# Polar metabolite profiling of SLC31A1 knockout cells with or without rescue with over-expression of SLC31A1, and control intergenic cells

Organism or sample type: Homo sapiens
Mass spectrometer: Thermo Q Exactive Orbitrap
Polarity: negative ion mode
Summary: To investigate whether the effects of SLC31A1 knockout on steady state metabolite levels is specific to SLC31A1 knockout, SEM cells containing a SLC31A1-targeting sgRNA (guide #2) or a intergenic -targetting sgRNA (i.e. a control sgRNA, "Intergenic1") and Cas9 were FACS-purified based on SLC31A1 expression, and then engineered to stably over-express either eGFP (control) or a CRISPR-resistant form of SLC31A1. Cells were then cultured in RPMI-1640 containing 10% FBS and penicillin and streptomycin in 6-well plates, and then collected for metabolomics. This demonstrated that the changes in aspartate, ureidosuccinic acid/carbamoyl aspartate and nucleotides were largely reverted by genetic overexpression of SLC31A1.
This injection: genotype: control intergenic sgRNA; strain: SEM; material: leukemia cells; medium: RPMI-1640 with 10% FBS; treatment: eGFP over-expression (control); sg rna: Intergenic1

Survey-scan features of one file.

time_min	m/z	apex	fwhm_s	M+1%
0.38	94.981	1.7e7	9	-
0.58	94.981	1.8e7	7	-
0.73	94.981	1.7e7	12	-
0.78	94.981	1.7e7	6	-
1.03	94.981	1.8e7	8	-
1.43	94.981	1.8e7	23	-
1.57	106.041	1.2e7	6	-
1.57	107.036	1.1e7	6	-
1.57	132.057	8.0e6	6	-
1.57	145.052	4.9e6	5	-
1.57	121.052	4.8e6	6	-
1.57	171.068	4.5e6	6	-
1.57	163.063	4.1e6	6	-
1.57	148.052	3.8e6	6	-
1.62	885.551	1.1e7	14	53
1.65	788.546	5.5e6	19	48
1.65	846.587	3.9e6	37	-
1.67	339.200	3.0e7	14	-
1.70	325.184	1.7e8	13	19
1.70	820.572	7.1e6	35	54
1.70	340.203	5.8e6	14	-
1.73	311.169	2.8e8	13	20
1.73	374.245	1.8e7	15	30
1.73	283.264	1.1e7	16	19
1.75	297.153	1.9e8	12	17
1.76	298.943	5.8e7	8	5
1.76	309.153	4.9e6	11	16
1.78	378.987	4.4e6	12	-
1.81	379.007	7.9e8	13	16
1.81	226.018	3.5e8	13	9
1.81	333.014	8.5e7	12	15
1.81	735.173	2.6e7	13	43
1.81	721.158	2.4e7	11	36
1.81	255.233	2.1e7	15	21
1.81	364.985	1.6e7	13	14
1.81	749.188	1.2e7	13	41
1.81	347.034	1.1e7	12	20
1.81	152.989	5.9e6	16	-
1.81	180.012	4.5e6	13	-
1.81	295.137	4.4e6	9	17
1.81	422.967	4.2e6	13	-
1.83	350.975	6.7e7	13	13
1.83	306.985	4.2e7	13	14
1.83	454.969	1.4e7	14	21
1.83	332.006	9.8e6	12	-
1.83	422.997	7.6e8	13	18
1.83	153.997	2.2e8	14	6
1.83	847.000	9.2e7	11	40
1.83	242.013	6.6e7	12	9
1.83	265.029	1.3e7	13	12
1.83	349.008	8.1e6	12	-
1.83	169.992	6.8e6	16	-
1.83	408.981	6.1e6	11	19
1.85	293.176	5.9e6	13	-
1.85	420.033	5.8e6	13	21
1.86	393.022	4.1e6	11	-
1.88	274.003	4.7e6	8	-
1.94	547.964	6.8e7	11	24
1.94	258.008	7.3e6	8	9
1.94	171.139	7.0e6	13	-
1.99	157.123	3.0e7	10	10
1.99	165.041	1.1e7	10	4
2.02	333.092	4.0e7	8	16
2.04	289.102	1.4e7	7	16
2.05	192.049	5.8e7	8	10
2.05	143.108	1.8e7	10	9
2.06	279.045	2.1e7	6	12
2.06	323.034	7.1e6	7	12
2.10	242.176	9.7e6	6	13
2.12	224.039	8.8e6	6	11
2.12	457.054	7.3e6	6	23
2.12	275.136	6.3e6	5	9
2.12	129.092	1.9e7	6	7
2.12	268.029	5.3e6	6	11
2.12	136.040	4.3e6	8	-
2.18	311.169	1.6e7	3	-
2.18	297.153	1.1e7	3	16
2.18	115.076	1.0e7	11	6
2.18	106.041	6.8e6	8	-
2.18	132.057	4.8e6	10	-
2.18	138.020	4.0e6	18	-
2.20	107.036	6.5e6	8	-
2.26	153.023	4.3e7	11	5
2.34	138.020	4.4e6	6	-
2.37	155.986	2.4e7	11	7
2.37	199.975	5.2e6	18	8
2.39	161.036	1.2e7	18	9
2.39	126.996	4.9e6	16	9
2.45	138.020	5.6e6	6	-
2.55	91.022	7.4e6	13	-
2.61	91.022	7.8e6	13	-
2.61	138.020	6.8e6	8	-
2.61	161.989	4.0e6	21	-
2.69	94.981	2.0e7	62	-
2.69	180.988	8.0e6	24	-
2.74	138.020	8.1e6	8	-
2.87	170.001	2.7e7	16	7
2.90	120.999	3.9e7	35	-
2.90	94.981	2.1e7	32	-
2.90	138.020	7.3e6	10	-
2.95	178.992	2.1e8	56	8
2.95	148.994	1.2e8	83	7
2.95	222.982	9.3e7	67	9
2.95	193.008	9.0e7	90	9
2.95	169.992	4.1e7	58	-
2.95	150.002	2.6e7	82	7
2.95	122.007	2.0e7	78	6
2.95	147.020	7.1e6	43	8
2.95	220.019	4.7e6	75	-
2.98	446.972	6.3e7	66	18
2.98	161.989	4.8e6	66	9
3.03	121.029	5.1e6	8	-
3.25	154.963	1.3e7	10	-
3.28	147.020	6.6e6	45	-
3.33	178.992	1.7e8	30	-
3.35	458.910	9.0e7	37	16
3.43	135.030	4.1e6	11	-
3.46	94.981	2.2e7	22	-
3.46	122.991	1.9e7	11	-
3.49	126.968	1.8e7	13	-
3.49	110.991	1.3e7	11	-
3.49	107.991	8.6e6	14	-
3.57	122.991	2.7e7	6	-
3.57	124.994	8.4e6	14	-
3.57	124.991	4.2e6	16	-
3.61	410.960	9.7e6	17	-
3.65	122.991	3.7e7	5	-
3.65	426.961	3.9e6	27	13
3.67	426.937	7.5e8	32	16
3.67	292.965	5.5e7	38	13
3.67	338.957	2.5e7	35	-
3.67	107.991	1.6e7	11	-
3.67	124.994	1.1e7	6	-
3.67	153.992	9.8e6	19	-
3.67	520.964	9.5e6	13	-
3.70	426.913	4.1e6	27	-
3.73	126.968	3.0e7	37	-
3.73	382.948	1.4e7	43	-
3.75	184.961	2.0e8	46	7
3.75	154.963	8.6e7	40	7
3.75	289.954	6.4e6	31	-
3.75	291.957	5.4e6	37	-
3.78	228.951	4.2e7	21	-
3.78	822.910	9.8e6	41	41
3.78	340.953	4.1e6	29	-
3.81	257.971	5.1e6	3	-
3.83	122.991	6.5e7	11	-
3.86	229.959	1.2e7	43	-
3.86	416.947	7.6e6	11	15
3.86	152.971	6.5e6	41	-
3.86	167.005	5.6e6	8	-
3.86	335.016	4.2e6	3	-
3.88	107.991	2.1e7	24	-
3.88	185.969	9.3e6	84	-
3.88	136.004	5.4e6	29	-
3.88	123.986	4.0e6	40	-
3.88	82.996	3.8e6	27	-
3.94	110.991	4.4e7	22	-
3.96	153.992	1.7e7	6	-
4.02	154.985	1.5e7	99	-
4.02	138.968	4.3e6	29	-
4.04	139.989	2.1e7	19	-
4.04	153.992	1.4e7	8	-
4.04	258.094	4.1e6	21	-
4.10	122.991	7.6e7	19	-
4.10	258.000	7.8e6	8	-
4.12	257.967	2.1e7	97	-
4.15	107.991	1.7e7	46	-
4.15	812.920	1.2e7	110	37
4.15	257.963	6.7e6	21	-
4.18	106.996	9.6e6	99	-
4.18	123.999	7.9e6	24	-
4.18	154.003	4.5e6	16	-
4.18	181.992	3.9e6	54	-
4.20	152.989	3.2e8	116	-
4.20	232.986	5.3e6	6	-
4.23	110.991	5.0e7	29	-
4.23	196.979	3.1e7	102	-
4.23	164.018	5.8e6	38	-
4.23	395.174	4.3e6	21	-
4.26	134.007	4.4e6	22	-
4.28	274.980	1.0e7	82	-
4.28	275.972	6.1e6	70	-
4.31	201.021	4.1e6	8	-
4.34	139.989	2.6e7	17	-
4.34	257.993	1.2e7	8	-
4.34	204.979	7.3e6	95	-
4.34	233.981	5.9e6	11	-
4.36	153.992	1.2e7	10	-
4.36	244.973	9.0e6	56	-
4.36	257.869	4.7e6	5	-
4.36	154.003	4.2e6	8	-
4.39	205.986	9.3e6	105	-
4.41	122.991	7.4e7	5	10
4.44	140.982	2.1e7	73	-
4.44	153.993	1.5e7	22	-
4.44	135.986	8.5e6	76	-
4.44	277.975	7.7e6	8	-
4.44	216.979	7.1e6	59	-
4.44	217.986	5.6e6	60	-
